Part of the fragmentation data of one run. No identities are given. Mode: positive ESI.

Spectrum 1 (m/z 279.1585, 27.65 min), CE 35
small peaks: 167.046,222.807,261.009. mid-size peaks: 148.977,237.873. big peaks: 204.863.

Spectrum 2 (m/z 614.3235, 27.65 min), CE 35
mid-size peaks: 307.697,539.178,547.808,567.968,573.793,577.674,596.804,606.460. big peaks: 412.485,491.459,558.763,568.850,585.412,595.979.

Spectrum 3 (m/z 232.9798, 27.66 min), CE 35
small peaks: 176.872,194.938,214.894. mid-size peaks: 209.830,217.986. big peaks: 191.816.

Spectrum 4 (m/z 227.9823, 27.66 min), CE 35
small peaks: 199.192,210.100. big peaks: 186.951.

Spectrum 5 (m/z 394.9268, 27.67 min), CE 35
mid-size peaks: 132.984,145.072,281.177,282.932,292.825,349.884,354.264,356.848,379.033. big peaks: 265.159,339.040,376.897,379.716,385.670.

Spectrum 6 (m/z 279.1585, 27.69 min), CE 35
small peaks: 166.900,261.026. mid-size peaks: 204.223,237.848. big peaks: 149.016,204.972.

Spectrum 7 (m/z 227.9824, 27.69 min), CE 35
small peaks: 209.998. big peaks: 186.877.

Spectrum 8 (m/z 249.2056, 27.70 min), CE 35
small peaks: 100.886,117.052,153.141,161.005,174.996,189.199,193.227,207.168,208.081,208.950,221.053. mid-size peaks: 231.099. big peaks: 115.075,172.972.

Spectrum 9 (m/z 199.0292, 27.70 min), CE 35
mid-size peaks: 66.971,69.068,81.026,93.062,95.071,100.108,114.042,121.021,181.058. big peaks: 82.987,97.094,107.098,111.086,157.949.

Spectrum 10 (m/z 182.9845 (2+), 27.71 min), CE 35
small peaks: 165.088. big peaks: 141.865.

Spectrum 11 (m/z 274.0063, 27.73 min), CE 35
small peaks: 189.083,229.258,230.115,231.165. mid-size peaks: 188.220,191.025,232.034,245.264,251.010,256.916,266.042. big peaks: 233.002,255.181,256.063.

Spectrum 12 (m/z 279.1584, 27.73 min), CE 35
small peaks: 166.990,261.001. mid-size peaks: 149.035,237.872. big peaks: 204.836.

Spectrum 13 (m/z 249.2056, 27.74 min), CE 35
small peaks: 100.989,191.190,193.102,203.096,208.107,221.004,228.959. mid-size peaks: 115.009,116.960,174.919,231.012. big peaks: 172.965.

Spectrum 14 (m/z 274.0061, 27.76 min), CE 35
small peaks: 160.179,163.860,177.172,227.152,229.954,247.305,257.019. mid-size peaks: 149.032,195.151,229.048,231.268. big peaks: 232.982,250.918,256.117.

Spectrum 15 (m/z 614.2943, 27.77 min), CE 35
small peaks: 376.334,533.822,546.853,577.897,584.383,589.372. mid-size peaks: 233.200,358.153,448.877,571.006,572.758. big peaks: 567.899,595.684,596.789.

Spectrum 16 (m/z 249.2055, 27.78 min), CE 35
small peaks: 100.947,117.043,135.046,175.029,193.192,203.148,206.937,220.122,221.045. mid-size peaks: 114.862,207.994,231.060. big peaks: 173.021.

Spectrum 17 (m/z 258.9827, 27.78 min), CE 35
small peaks: 184.992,235.744,241.237. big peaks: 217.959.

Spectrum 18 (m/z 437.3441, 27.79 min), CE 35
small peaks: 262.094,281.021,283.183,337.123,343.701,353.000,410.319,419.945. mid-size peaks: 382.672,395.799,413.173. big peaks: 391.306,392.133,419.016.

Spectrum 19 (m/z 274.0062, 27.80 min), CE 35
small peaks: 147.025,187.080,189.055,262.937. mid-size peaks: 145.179,163.139,217.247,221.033,227.152,232.178,245.069,250.973. big peaks: 232.952,256.068.

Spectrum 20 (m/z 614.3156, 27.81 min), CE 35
mid-size peaks: 371.169,557.996,573.192,576.937,597.236. big peaks: 359.054,528.721,550.010,568.968,579.194,592.623,596.291,598.003,606.013.

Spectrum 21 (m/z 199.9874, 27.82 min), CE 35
small peaks: 182.055. big peaks: 158.930.

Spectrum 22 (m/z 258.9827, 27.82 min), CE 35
small peaks: 161.102,175.057,185.230,203.134,215.144,231.005,235.874,240.191. mid-size peaks: 241.157. big peaks: 217.948.

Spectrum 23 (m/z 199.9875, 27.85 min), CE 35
small peaks: 111.014,181.941. big peaks: 158.830.

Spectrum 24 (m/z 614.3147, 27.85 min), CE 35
small peaks: 282.326,307.056,357.095,438.497,568.281,590.303. mid-size peaks: 509.445,569.839,596.525,597.224,605.300. big peaks: 277.328,554.956,595.407.

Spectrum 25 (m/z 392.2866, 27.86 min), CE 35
small peaks: 200.910,242.007,257.939,375.072,380.410,383.283. mid-size peaks: 166.975,167.841,278.904,351.147. big peaks: 148.964,149.950,280.120,374.022.

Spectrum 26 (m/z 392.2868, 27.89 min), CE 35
small peaks: 167.994,316.098,333.889,347.173,348.964,363.071. mid-size peaks: 166.990,280.239,346.097,351.207,373.758,374.910. big peaks: 149.014,149.968.

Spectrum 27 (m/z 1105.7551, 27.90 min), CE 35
big peaks: 1061.733,1069.897,1087.589.

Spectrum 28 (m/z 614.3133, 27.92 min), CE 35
small peaks: 323.227,466.178,568.666,585.987,588.678,593.798,596.950,601.954. mid-size peaks: 571.767,573.018,578.156,600.274. big peaks: 596.269,608.855.

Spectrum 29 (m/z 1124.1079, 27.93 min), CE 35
mid-size peaks: 1070.128,1077.411. big peaks: 991.497,992.137,1108.345.

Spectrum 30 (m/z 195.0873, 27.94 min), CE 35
small peaks: 89.037,110.063,124.136,133.069,150.986,153.854,167.112. mid-size peaks: 177.071. big peaks: 137.976.

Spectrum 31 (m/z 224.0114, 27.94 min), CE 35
small peaks: 178.146,181.023,195.220,196.166,204.033,204.936,209.227. mid-size peaks: 152.071,165.090,206.047,207.990. big peaks: 153.094,182.846,207.031.

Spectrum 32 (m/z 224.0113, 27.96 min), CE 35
small peaks: 95.026,150.110,167.014,179.043,180.234,204.038,205.119. mid-size peaks: 153.072,200.878,205.938,208.093,209.068. big peaks: 182.920,207.033.

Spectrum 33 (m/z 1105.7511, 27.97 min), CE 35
mid-size peaks: 973.906,1060.598. big peaks: 1087.100.

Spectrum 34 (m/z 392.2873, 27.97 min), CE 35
small peaks: 278.952,369.953,374.908,383.263. mid-size peaks: 149.988,166.967,167.865,280.079,347.183,350.864,373.991,377.381,379.735. big peaks: 149.062.

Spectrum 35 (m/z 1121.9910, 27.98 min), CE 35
small peaks: 554.485,666.290,766.148,779.247,790.094,879.130. mid-size peaks: 678.225,778.147,858.169,891.225,991.023. big peaks: 878.305,890.130,990.209.

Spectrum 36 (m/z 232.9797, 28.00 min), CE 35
small peaks: 176.983,194.920,215.126. mid-size peaks: 209.775,217.941. big peaks: 191.825.

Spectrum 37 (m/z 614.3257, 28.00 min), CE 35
mid-size peaks: 267.282,488.333,553.366,584.956,597.474. big peaks: 446.023,484.287,560.282,567.915,569.067,569.763,572.966,595.888,596.640.

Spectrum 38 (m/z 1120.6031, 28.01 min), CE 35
mid-size peaks: 746.197,1078.612. big peaks: 765.989,778.235,987.754,990.190.

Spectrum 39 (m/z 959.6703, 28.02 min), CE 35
mid-size peaks: 869.117. big peaks: 897.132,920.576,940.781,942.565,950.231.

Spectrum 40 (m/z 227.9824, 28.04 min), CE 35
small peaks: 210.107. big peaks: 186.896.

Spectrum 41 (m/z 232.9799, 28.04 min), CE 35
small peaks: 176.987,194.970. mid-size peaks: 209.854,217.999. big peaks: 191.924.

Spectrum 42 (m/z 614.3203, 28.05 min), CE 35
mid-size peaks: 526.486,592.715,596.487,597.666. big peaks: 374.188,502.474,533.090,547.236,568.318,570.875,572.699,585.025,588.630,593.733.

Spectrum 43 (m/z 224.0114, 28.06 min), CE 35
small peaks: 94.901,121.047,152.093,178.989,180.065,208.937. mid-size peaks: 153.099,178.098,200.811,205.108,206.136. big peaks: 182.999,207.081,208.082.

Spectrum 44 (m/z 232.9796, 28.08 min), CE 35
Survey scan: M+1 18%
small peaks: 176.965,195.010. mid-size peaks: 209.877,217.933. big peaks: 191.828.

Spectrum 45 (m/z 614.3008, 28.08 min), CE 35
mid-size peaks: 287.186,479.473,568.474,570.549,571.700,572.908,583.751,592.895. big peaks: 281.221,357.134,567.762,588.976,595.951,596.929.

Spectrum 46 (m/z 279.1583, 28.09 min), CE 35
small peaks: 166.995,237.941,261.068. mid-size peaks: 148.951. big peaks: 204.828.

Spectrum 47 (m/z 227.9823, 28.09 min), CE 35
small peaks: 209.996. big peaks: 186.971.

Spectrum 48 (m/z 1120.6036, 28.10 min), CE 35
mid-size peaks: 1099.719. big peaks: 666.067,746.307,890.499.

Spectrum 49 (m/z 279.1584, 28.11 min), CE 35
small peaks: 167.031,237.214,243.186,261.033. mid-size peaks: 237.976. big peaks: 149.016,205.024.

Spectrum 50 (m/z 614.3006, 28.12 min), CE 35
mid-size peaks: 299.159,355.254,576.860,596.999,598.559. big peaks: 526.721,553.624,562.063,568.046,572.778,573.656,588.455,591.638,595.868.

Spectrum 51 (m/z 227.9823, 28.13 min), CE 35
small peaks: 210.180. big peaks: 186.907.

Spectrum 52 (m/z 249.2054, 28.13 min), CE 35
small peaks: 100.939,175.002,193.116,208.113,208.881,220.924,235.218. mid-size peaks: 117.004,203.143,231.129. big peaks: 114.988,173.033.

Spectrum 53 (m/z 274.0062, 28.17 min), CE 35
small peaks: 88.057,155.999,176.086,192.939,231.915,246.134. mid-size peaks: 203.148,231.140,237.236,251.102,252.957,265.886. big peaks: 233.025,256.217.

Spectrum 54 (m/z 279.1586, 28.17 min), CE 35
small peaks: 167.033,238.048,261.187. mid-size peaks: 148.929. big peaks: 204.868.

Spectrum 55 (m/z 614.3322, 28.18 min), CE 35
small peaks: 516.145,533.775. mid-size peaks: 177.001,265.168,462.427,532.009,597.447,604.974,606.918. big peaks: 572.586,577.300,585.730,595.812,596.704.

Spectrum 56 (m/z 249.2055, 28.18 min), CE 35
small peaks: 100.944,146.998,175.162,190.973,193.159,203.061,204.872,220.852,233.128. mid-size peaks: 115.156,117.008,207.837,231.051. big peaks: 172.991.

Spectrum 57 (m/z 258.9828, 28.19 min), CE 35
small peaks: 184.924,235.729,240.147,241.059. big peaks: 217.884.

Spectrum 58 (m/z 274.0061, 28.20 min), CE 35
small peaks: 135.113,148.976,151.986,163.017,211.177,228.182,231.269,238.057,245.940. mid-size peaks: 202.810,250.843,256.201,256.873. big peaks: 232.912.

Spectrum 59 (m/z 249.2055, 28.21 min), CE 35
small peaks: 100.930,109.053,117.020,174.954,193.096,203.212,205.056,207.928,221.084. mid-size peaks: 114.991,231.094. big peaks: 173.008.

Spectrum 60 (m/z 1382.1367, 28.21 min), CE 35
big peaks: 1381.214.

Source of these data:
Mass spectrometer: LTQ-FT (Thermo Fisher Scientific)
Sample: blank or medium control
Study: LC-MS analysis of parsley
